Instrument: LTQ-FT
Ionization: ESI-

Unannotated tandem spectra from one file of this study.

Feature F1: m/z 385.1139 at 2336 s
164.0384 [3]
189.9789 [4]
205.1098 [53]
223.1222 [100]
247.1299 [51]
265.0789 [9]
295.1709 [4]
325.0797 [4]

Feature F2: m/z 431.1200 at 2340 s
223.0293 [4]
385.1521 [100]

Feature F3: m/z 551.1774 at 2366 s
193.1103 [8]
341.2059 [6]
389.1901 [100]
431.2536 [6]
461.1067 [3]
491.0323 [4]

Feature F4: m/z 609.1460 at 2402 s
283.0579 [8]
285.1041 [100]
327.1901 [5]
446.1328 [23]
447.1761 [68]
489.2018 [8]
581.3050 [8]

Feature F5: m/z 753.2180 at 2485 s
529.2851 [37]
591.3897 [100]
650.2570 [7]

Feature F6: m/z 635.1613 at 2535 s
473.2051 [8]
554.2224 [100]

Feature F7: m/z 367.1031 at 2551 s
190.9876 [100]
193.1463 [6]

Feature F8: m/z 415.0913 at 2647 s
329.2009 [54]
371.1431 [100]
397.2021 [5]

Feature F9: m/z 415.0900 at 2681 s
235.2666 [5]
329.1697 [54]
371.1562 [100]
397.2263 [12]

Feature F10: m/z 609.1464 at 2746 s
285.0965 [100]

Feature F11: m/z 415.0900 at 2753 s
178.9471 [4]
329.2430 [52]
371.1537 [100]
397.2108 [4]

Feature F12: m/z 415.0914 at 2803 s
329.1972 [54]
371.1869 [100]
397.2736 [4]

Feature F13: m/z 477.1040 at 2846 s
271.1702 [5]
285.0936 [6]
299.1468 [5]
314.0823 [100]
315.1288 [30]
329.1448 [3]
357.1171 [21]

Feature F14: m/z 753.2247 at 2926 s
289.0765 [7]
529.2181 [100]
530.3291 [21]

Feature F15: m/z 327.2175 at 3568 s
171.0897 [18]
209.1991 [13]
211.1324 [50]
212.2321 [21]
221.1955 [16]
229.1418 [100]
230.1499 [38]
239.1908 [13]
291.2781 [51]
292.3199 [32]

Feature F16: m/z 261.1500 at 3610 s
243.1317 [100]

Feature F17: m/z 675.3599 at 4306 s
235.2543 [7]
287.0269 [4]
305.1536 [8]
397.2070 [100]
398.3344 [16]
415.1901 [30]
416.2635 [6]

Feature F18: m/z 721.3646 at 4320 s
397.2639 [12]
675.2213 [100]

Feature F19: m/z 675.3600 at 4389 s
235.1165 [10]
277.2934 [4]
287.1313 [4]
305.1141 [5]
397.1720 [100]
415.2060 [33]

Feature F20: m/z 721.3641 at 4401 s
397.1879 [11]
674.7162 [7]
675.3304 [100]

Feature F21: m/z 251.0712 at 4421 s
169.0767 [11]
193.1600 [14]
206.9985 [81]
208.1519 [21]
209.0275 [12]
210.0095 [13]
222.1411 [42]
223.1784 [100]
224.1770 [19]
235.2092 [16]

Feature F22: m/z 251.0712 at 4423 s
148.9419 [10]
167.1038 [4]
195.0642 [4]
206.2392 [8]
207.2070 [37]
208.1009 [34]
209.0449 [18]
222.0291 [30]
223.2252 [100]
236.1814 [7]

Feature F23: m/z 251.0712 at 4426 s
149.0894 [16]
178.9815 [15]
207.1696 [62]
208.0225 [59]
209.1747 [8]
222.1301 [46]
223.0364 [100]
224.2024 [15]
233.0360 [6]

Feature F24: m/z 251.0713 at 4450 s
145.9454 [13]
179.2126 [16]
180.9434 [13]
206.1705 [14]
207.1135 [100]
208.0663 [66]
209.1061 [23]
222.1299 [37]
223.2245 [77]
233.0023 [16]

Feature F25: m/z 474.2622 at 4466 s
277.2966 [100]
278.2853 [26]

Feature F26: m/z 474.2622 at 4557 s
277.2571 [100]

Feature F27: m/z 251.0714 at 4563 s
159.0454 [2]
183.1394 [2]
205.1541 [2]
207.1661 [16]
208.1669 [4]
222.1612 [7]
223.1960 [10]
233.1736 [7]
237.1730 [3]
251.0741 [100]

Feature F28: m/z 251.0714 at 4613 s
96.0287 [21]
166.8316 [20]
179.0471 [20]
206.2461 [21]
207.1616 [52]
208.2244 [67]
215.0669 [30]
221.2584 [15]
223.1459 [100]
233.0196 [26]

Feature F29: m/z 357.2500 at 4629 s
201.0536 [5]
215.0949 [6]
257.3068 [4]
283.2880 [4]
285.1990 [3]
313.2069 [3]
323.3140 [9]
339.2534 [100]
341.2004 [22]

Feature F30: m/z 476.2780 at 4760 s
279.2419 [100]

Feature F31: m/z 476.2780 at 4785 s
279.2661 [100]

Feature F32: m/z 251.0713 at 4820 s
95.0108 [18]
101.0684 [21]
136.9958 [17]
154.9057 [29]
165.1682 [21]
206.9262 [100]
207.9302 [24]
208.9443 [64]
223.2825 [71]
233.2141 [59]

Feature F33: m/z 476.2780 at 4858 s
279.2701 [100]
280.2879 [26]

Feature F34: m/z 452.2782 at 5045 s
255.2736 [100]

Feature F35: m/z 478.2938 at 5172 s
281.2955 [100]

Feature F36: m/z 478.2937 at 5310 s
281.2740 [100]

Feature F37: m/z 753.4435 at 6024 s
325.3405 [5]
447.1982 [4]
707.2803 [100]
